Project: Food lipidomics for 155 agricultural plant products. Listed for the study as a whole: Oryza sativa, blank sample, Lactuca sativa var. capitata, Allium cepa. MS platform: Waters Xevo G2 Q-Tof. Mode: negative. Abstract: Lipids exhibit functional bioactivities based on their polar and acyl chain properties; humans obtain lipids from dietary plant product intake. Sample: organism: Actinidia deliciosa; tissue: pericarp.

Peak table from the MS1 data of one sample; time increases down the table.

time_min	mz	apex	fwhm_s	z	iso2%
5.54	575.466	3.9e2	5	-	-
5.54	557.411	2.8e2	6	-	-
5.54	1348.124	2.6e2	4	-	-
5.56	869.610	5.2e2	7	-	-
5.56	324.716	2.8e2	6	-	-
5.56	633.315	2.6e2	4	-	-
5.57	525.412	5.0e2	7	-	-
5.57	871.611	2.9e2	7	-	-
5.57	589.355	2.3e2	6	-	-
5.57	127.050	1.2e2	6	-	-
5.59	693.451	4.4e2	9	-	-
5.59	133.012	4.0e2	4	-	-
5.59	144.881	3.6e2	8	-	-
5.59	798.608	2.0e2	5	-	-
5.60	828.576	2.5e2	4	-	-
5.60	107.028	2.0e2	5	-	-
5.61	696.476	3.4e2	7	-	-
5.61	137.009	1.6e2	4	-	-
5.62	195.810	2.5e2	13	-	-
5.62	751.555	2.0e2	4	-	-
5.65	116.926	1.9e2	3	-	-
5.66	299.203	4.2e2	6	-	-
5.66	101.934	3.1e2	5	-	-
5.66	627.560	1.9e2	4	-	-
5.67	885.688	3.9e2	2	-	-
5.67	561.487	3.1e2	4	-	-
5.67	900.664	2.6e2	5	-	-
5.67	300.201	1.6e2	4	-	-
5.68	107.025	2.0e2	4	-	-
5.68	770.648	1.9e2	3	-	-
5.68	826.565	1.5e2	3	-	-
5.68	111.007	3.1e2	3	-	-
5.68	159.979	2.8e2	2	-	-
5.68	764.662	2.0e2	5	-	-
5.68	195.815	1.9e2	2	-	-
5.69	121.042	2.1e2	2	-	-
5.69	799.557	1.7e2	4	-	-
5.69	523.470	1.3e2	4	-	-
5.70	696.619	3.6e2	3	-	-
5.70	875.656	2.4e2	7	-	-
5.71	794.616	3.1e2	4	-	-
5.71	322.721	2.8e2	5	-	-
5.71	133.015	2.8e2	4	-	-
5.71	765.652	2.7e2	4	-	-
5.71	843.631	2.6e2	2	-	-
5.71	136.052	3.0e2	2	-	-
5.71	901.677	4.4e2	3	-	-
5.71	699.508	2.6e2	1	-	-
5.71	197.806	2.6e2	6	-	-
5.71	696.461	2.3e2	4	-	-
5.72	691.445	3.4e2	7	-	-
5.72	144.884	3.3e2	3	-	-
5.72	159.976	2.0e2	7	-	-
5.72	136.048	1.3e2	3	-	-
5.72	719.600	4.6e2	2	-	-
5.72	133.040	3.1e2	2	-	-
5.72	219.849	3.1e2	2	-	-
5.72	769.638	3.0e2	2	-	-
5.72	1027.743	2.5e2	2	-	-
5.72	672.472	2.1e2	6	-	-
5.72	200.858	2.0e2	3	-	-
5.72	123.059	2.0e2	3	-	-
5.72	778.600	1.7e2	5	-	-
5.72	320.714	1.6e2	1	-	-
5.72	137.007	1.6e2	2	-	-
5.72	112.997	1.1e2	2	-	-
5.73	899.675	5.3e2	2	-	-
5.74	669.447	3.9e2	2	-	-
5.74	101.934	3.6e2	2	-	-
5.74	909.672	4.6e2	3	-	-
5.74	490.442	3.2e2	2	-	-
5.74	988.639	2.8e2	2	-	-
5.74	1003.740	2.7e2	2	-	-
5.74	969.671	2.1e2	2	-	-
5.74	134.035	1.8e2	4	-	-
5.74	838.651	1.6e2	4	-	-
5.74	989.663	1.3e2	3	-	-
5.74	825.617	5.2e2	5	-	-
5.74	909.701	4.3e2	3	-	-
5.74	691.431	3.6e2	2	-	-
5.74	1051.733	2.9e2	5	-	-
5.74	900.677	2.1e2	3	-	-
5.74	142.886	1.2e2	5	-	-
5.75	697.485	5.3e2	18	-	-
5.75	586.257	1.7e2	4	-	-
5.75	1050.555	1.5e2	2	-	-
5.75	766.638	1.4e2	3	-	-
5.75	1295.124	1.2e2	4	-	-
5.76	848.845	1.2e2	3	-	-
5.76	958.723	1.1e2	4	-	-
5.76	991.652	1.1e2	3	-	-
5.77	669.459	4.2e2	5	-	-
5.77	197.809	3.8e2	4	-	-
5.77	144.880	1.9e2	4	-	-
5.77	1296.136	1.7e2	4	-	-
5.77	959.708	1.6e2	3	-	-
5.77	130.039	1.4e2	4	-	-
5.79	698.488	2.8e2	3	-	-
5.79	322.721	1.8e2	3	-	-
5.80	670.457	3.9e2	4	-	-
5.80	299.207	3.2e2	3	-	-
5.80	869.645	2.5e2	3	-	-
5.80	524.349	1.4e2	4	-	-
5.80	121.034	1.3e2	4	-	-
5.81	671.467	5.0e2	6	-	-
5.81	219.844	2.8e2	2	-	-
5.81	122.032	1.4e2	2	-	-
5.81	1004.723	1.2e2	5	-	-
5.81	691.425	4.5e2	2	-	-
5.81	812.611	2.6e2	3	-	-
5.81	134.892	1.5e2	3	-	-
5.82	133.013	3.4e2	7	-	-
5.82	182.839	2.2e2	2	-	-
5.82	884.651	1.8e2	3	-	-
5.82	830.596	1.7e2	2	-	-
5.83	696.465	2.6e2	3	-	-
5.83	195.811	2.5e2	3	-	-
5.83	858.632	2.4e2	1	-	-
5.83	859.662	2.0e2	3	-	-
5.84	200.861	2.3e2	5	-	-
5.84	874.631	2.0e2	3	-	-
5.84	180.860	1.6e2	3	-	-
5.84	322.712	3.0e2	5	-	-
5.84	142.881	2.3e2	2	-	-
5.84	123.054	2.0e2	4	-	-
5.84	559.458	1.4e2	3	-	-
5.85	917.706	2.2e2	2	-	-
5.85	812.626	1.7e2	2	-	-
5.85	111.007	4.4e2	1	-	-
5.85	318.719	2.1e2	2	-	-
5.86	699.497	3.2e2	3	-	-
5.86	719.607	2.7e2	2	-	-
5.86	895.659	2.2e2	2	-	-
5.86	911.657	1.2e2	3	-	-
5.87	842.621	4.0e2	3	-	-
5.87	1003.767	3.7e2	3	-	-
5.87	670.458	3.5e2	2	-	-
5.87	115.001	1.8e2	8	-	-
5.87	698.477	1.7e2	4	-	-
5.87	320.715	4.2e2	4	-	-
5.87	682.638	3.9e2	3	1	-
5.87	144.922	2.3e2	2	-	-
5.87	1003.733	1.3e2	3	-	-
5.88	669.446	5.2e2	3	-	-
5.88	746.625	4.5e2	2	-	-
5.88	843.621	3.3e2	3	-	-
5.88	219.844	4.0e2	3	-	-
5.88	221.840	3.1e2	3	-	-
5.89	672.471	4.8e2	2	-	-
5.89	692.444	1.9e2	3	-	-
5.89	144.879	4.6e2	4	-	-
5.89	197.804	3.3e2	4	-	-
5.89	694.460	2.5e2	4	-	-
5.90	693.448	4.9e2	4	-	-
5.90	746.636	2.6e2	2	-	-
5.90	142.881	2.2e2	2	-	-
5.90	766.663	1.7e2	3	-	-
5.90	142.046	1.1e2	3	-	-
5.91	727.614	5.5e2	2	-	-
5.91	779.667	2.1e2	4	-	-
5.92	728.622	4.9e2	4	-	-
5.92	696.476	4.1e2	3	-	-
5.92	915.695	3.9e2	2	-	-
5.92	780.609	3.0e2	5	-	-
5.92	144.886	2.7e2	4	-	-
5.92	1029.726	2.4e2	3	-	-
5.93	899.695	4.6e2	5	-	-
5.93	758.642	4.3e2	4	-	-
5.93	824.609	2.6e2	3	-	-
5.93	732.616	2.1e2	5	-	-
5.95	727.626	3.2e2	4	-	-
5.95	897.677	3.1e2	4	-	-
5.95	699.504	2.0e2	4	-	-
5.96	136.050	2.4e2	4	-	-
5.97	886.671	3.4e2	5	-	-
5.97	691.445	2.0e2	4	-	-
5.97	144.926	1.3e2	4	-	-
5.98	757.641	4.3e2	2	-	-
5.98	1439.918	2.4e2	2	-	-
5.98	199.806	2.2e2	2	-	-
5.99	669.457	5.6e2	3	-	-
5.99	740.634	4.9e2	3	-	-
5.99	111.009	4.5e2	1	-	-
5.99	693.450	3.8e2	4	-	-
5.99	853.650	1.4e2	3	-	-
5.99	671.462	5.4e2	6	-	-
5.99	144.881	4.0e2	3	-	-
5.99	557.461	3.7e2	4	-	-
5.99	817.673	1.9e2	2	-	-
5.99	921.698	5.5e2	1	1	-
5.99	133.013	4.9e2	2	-	-
5.99	219.846	2.8e2	4	-	-
5.99	839.624	2.7e2	2	-	-
5.99	1046.699	1.8e2	4	-	-
5.99	101.933	1.5e2	2	-	-
5.99	461.399	1.3e2	6	-	-
6.00	121.036	2.8e2	4	-	-
6.00	845.656	2.1e2	2	-	-
6.00	947.720	5.5e2	2	-	-
6.00	320.719	5.4e2	2	-	-
6.00	102.928	1.9e2	2	-	-
6.00	1044.707	1.7e2	4	-	-
6.01	159.978	2.2e2	4	-	-
6.01	1054.760	2.0e2	1	-	-
6.01	838.635	5.4e2	2	-	-
6.01	697.486	3.0e2	6	-	-
6.01	827.642	2.8e2	6	-	-
6.01	699.511	1.6e2	3	-	-
6.01	846.634	1.4e2	3	-	-
6.02	322.717	2.7e2	3	-	-
6.02	949.731	1.4e2	3	-	-
6.03	438.436	3.2e2	4	-	-
6.03	133.019	3.1e2	5	-	-
6.04	826.641	5.0e2	4	-	-
6.04	1439.900	4.4e2	4	1	-
6.05	847.619	4.6e2	5	1	87
6.05	602.496	2.8e2	5	-	-
6.05	138.022	1.3e2	5	-	-
6.06	324.715	2.0e2	7	-	-
6.06	553.435	4.5e2	3	-	-
6.06	697.469	3.6e2	4	-	-
6.06	694.449	1.6e2	3	-	-
6.06	871.678	1.5e2	4	-	-
6.07	764.607	4.8e2	7	-	-
6.07	678.443	4.4e2	6	-	-
6.07	698.492	4.3e2	4	-	-
6.07	219.844	2.8e2	2	-	-
6.07	123.056	1.7e2	7	-	-
6.07	200.862	1.1e2	3	-	-
6.08	195.810	4.3e2	5	-	-
6.09	695.472	3.6e2	4	-	-
6.09	106.041	1.5e2	8	-	-
6.10	197.810	2.5e2	4	-	-
6.10	765.619	2.4e2	5	-	-
6.11	873.626	3.2e2	3	-	-
6.11	489.431	3.0e2	4	-	-
6.11	142.882	2.8e2	6	-	-
6.11	157.930	1.6e2	5	-	-
6.13	937.558	2.9e2	4	-	-
6.13	199.806	2.9e2	3	-	-
6.13	144.880	2.6e2	4	-	-
6.13	1057.741	2.0e2	3	1	-
6.13	1054.750	1.7e2	5	-	-
6.13	670.456	1.3e2	3	-	-
6.14	929.524	1.4e2	3	-	-
6.14	885.684	2.0e2	5	-	-
6.15	124.051	2.6e2	2	-	-
6.15	765.604	1.5e2	5	-	-
6.15	101.932	1.4e2	3	-	-
6.15	136.055	1.1e2	2	-	-
6.15	756.665	1.8e2	2	-	-
6.15	255.822	1.0e2	3	-	-
6.16	853.649	1.4e2	2	-	-
6.16	299.203	4.5e2	9	-	-
6.16	1066.740	1.7e2	3	-	-
6.16	1072.731	1.6e2	2	-	-
6.17	741.634	3.5e2	2	-	-
6.17	136.053	2.4e2	1	-	-
6.17	115.004	1.9e2	4	-	-
6.17	1032.762	1.4e2	3	-	-
6.18	709.657	3.0e2	6	-	-
6.18	106.038	2.3e2	2	-	-
6.18	157.051	2.3e2	3	-	-
6.18	873.690	3.2e2	3	-	-
6.18	101.935	2.6e2	2	-	-
6.18	123.055	2.4e2	1	-	-
6.18	693.449	2.3e2	2	-	-
6.19	709.646	4.0e2	3	-	-
6.19	693.441	2.9e2	3	-	-
6.19	869.654	3.9e2	3	-	-
6.19	320.719	2.9e2	2	-	-
6.19	853.634	1.9e2	2	-	-
6.20	1103.675	3.7e2	1	-	-
6.20	124.049	2.6e2	3	-	-
6.20	1092.745	1.8e2	4	-	-
6.21	133.013	5.2e2	3	-	-
6.21	806.615	2.4e2	2	-	-
6.21	121.040	1.5e2	3	-	-
6.22	756.670	3.6e2	3	-	-
6.22	299.201	5.7e2	2	-	-
6.22	697.485	4.1e2	7	-	-
6.22	159.974	2.3e2	3	-	-
6.22	873.663	1.7e2	2	-	-
6.22	699.479	1.3e2	2	-	-
6.22	725.521	1.1e2	3	-	-
6.23	878.661	3.1e2	3	-	-
6.23	115.920	3.0e2	2	-	-
6.24	672.469	4.4e2	2	-	-
6.24	219.848	2.5e2	2	-	-
6.24	144.878	1.5e2	2	-	-
6.24	517.467	5.6e2	4	-	-
6.24	869.621	2.2e2	1	-	-
6.24	696.471	2.0e2	2	-	-
6.24	137.037	1.6e2	3	-	-
6.24	107.023	1.1e2	2	-	-
6.25	195.811	4.2e2	5	-	-
6.25	299.204	3.9e2	2	-	-
6.25	324.711	3.2e2	2	-	-
6.25	724.626	2.1e2	1	-	-
6.25	221.847	1.2e2	3	-	-
6.25	1032.758	1.1e2	2	-	-
6.25	852.659	3.8e2	2	-	-
6.26	671.467	5.2e2	3	-	-
6.26	116.929	3.6e2	2	-	-
6.26	134.035	2.6e2	3	-	-
6.26	924.687	1.5e2	3	-	-
6.26	944.738	3.4e2	4	-	-
6.27	322.713	4.1e2	2	-	-
6.27	691.440	2.8e2	1	-	-
6.27	699.510	2.7e2	2	-	-
6.27	199.806	2.5e2	4	-	-
6.27	670.461	2.4e2	3	-	-
6.27	489.441	2.4e2	1	-	-
6.27	915.693	5.0e2	2	-	-
6.27	144.882	2.9e2	3	-	-
6.27	696.462	2.8e2	2	-	-
6.27	697.495	2.3e2	2	-	-
6.27	324.717	2.1e2	2	-	-
6.27	694.442	2.0e2	4	-	-
6.27	935.729	1.2e2	1	-	-
6.28	693.450	3.9e2	5	-	-
6.28	1030.741	2.6e2	1	-	-
6.28	121.039	2.4e2	4	-	-
6.28	182.838	1.4e2	2	-	-
6.28	870.559	5.3e2	2	-	-
6.28	322.717	2.4e2	2	-	-
6.28	300.210	1.3e2	2	-	-
6.29	123.054	1.2e2	2	-	-
6.29	299.201	4.9e2	3	-	-
6.29	142.882	4.0e2	4	-	-
6.29	116.929	2.4e2	3	-	-
6.29	669.443	5.1e2	4	-	-
6.29	878.661	3.3e2	1	-	-
6.29	106.041	1.8e2	8	-	-
6.30	1055.766	3.2e2	1	1	-
6.30	699.492	2.4e2	5	-	-
6.30	221.845	1.7e2	2	-	-
6.30	134.898	1.2e2	2	-	-
6.31	871.679	3.2e2	2	-	-
6.31	142.886	2.5e2	3	-	-
6.31	599.380	1.8e2	3	-	-
6.32	115.920	1.7e2	4	-	-
6.32	146.965	1.6e2	2	-	-
6.32	133.020	3.9e2	2	-	-
6.32	698.476	1.5e2	4	-	-
6.33	197.811	3.9e2	4	-	-
6.33	148.054	2.4e2	2	-	-
6.33	160.840	1.5e2	3	-	-
6.33	195.812	3.6e2	4	-	-
6.33	137.013	2.5e2	1	-	-
6.34	1057.747	1.5e2	5	-	-
6.34	1441.920	2.7e2	3	-	-
6.34	318.728	1.6e2	3	-	-
6.34	747.646	1.0e2	3	-	-
6.35	219.846	4.2e2	2	-	-
6.35	697.471	3.8e2	2	-	-
6.35	137.035	3.5e2	3	-	-
6.35	101.935	2.7e2	2	-	-
6.35	134.895	1.7e2	5	-	-
6.35	1056.781	1.2e2	1	-	-
6.35	1017.745	3.0e2	2	-	-
6.36	817.669	2.7e2	2	-	-
6.36	195.816	2.5e2	3	-	-
6.36	322.712	4.6e2	3	-	-
6.37	191.022	5.6e2	3	-	-
6.37	669.449	4.2e2	2	-	-
6.37	134.036	2.4e2	1	-	-
6.37	119.025	1.7e2	3	-	-
6.37	693.440	5.4e2	2	-	-
6.37	773.661	3.7e2	1	-	-
6.37	697.483	3.4e2	2	-	-
6.38	320.715	3.5e2	2	-	-
6.38	136.051	2.0e2	3	-	-
6.38	134.892	1.4e2	2	-	-
6.38	818.685	1.4e2	2	-	-
6.38	133.016	4.1e2	3	-	-
6.38	927.733	2.9e2	3	-	-
6.38	142.878	2.3e2	4	-	-
6.38	318.719	1.6e2	3	-	-
6.40	1069.744	1.8e2	3	-	-
6.40	199.803	2.5e2	2	-	-
6.40	286.758	1.6e2	3	-	-
6.40	785.668	2.6e2	2	-	-
6.40	144.925	2.0e2	1	-	-
6.40	300.204	1.6e2	2	-	-
6.41	873.677	3.0e2	3	-	-
6.41	148.052	1.6e2	4	-	-
6.42	485.283	2.2e2	1	-	-
6.42	144.885	2.2e2	3	-	-
6.42	882.653	1.5e2	1	-	-
6.42	591.457	1.4e2	2	-	-
6.42	768.669	2.6e2	3	-	-
6.42	786.672	1.4e2	2	-	-
6.43	738.665	4.0e2	2	-	-
6.43	133.012	3.2e2	6	-	-
6.43	142.882	3.0e2	2	-	-
6.43	451.457	2.1e2	3	-	-
6.43	144.878	3.5e2	2	-	-
6.43	200.859	2.7e2	1	-	-
6.43	182.838	1.5e2	3	-	-
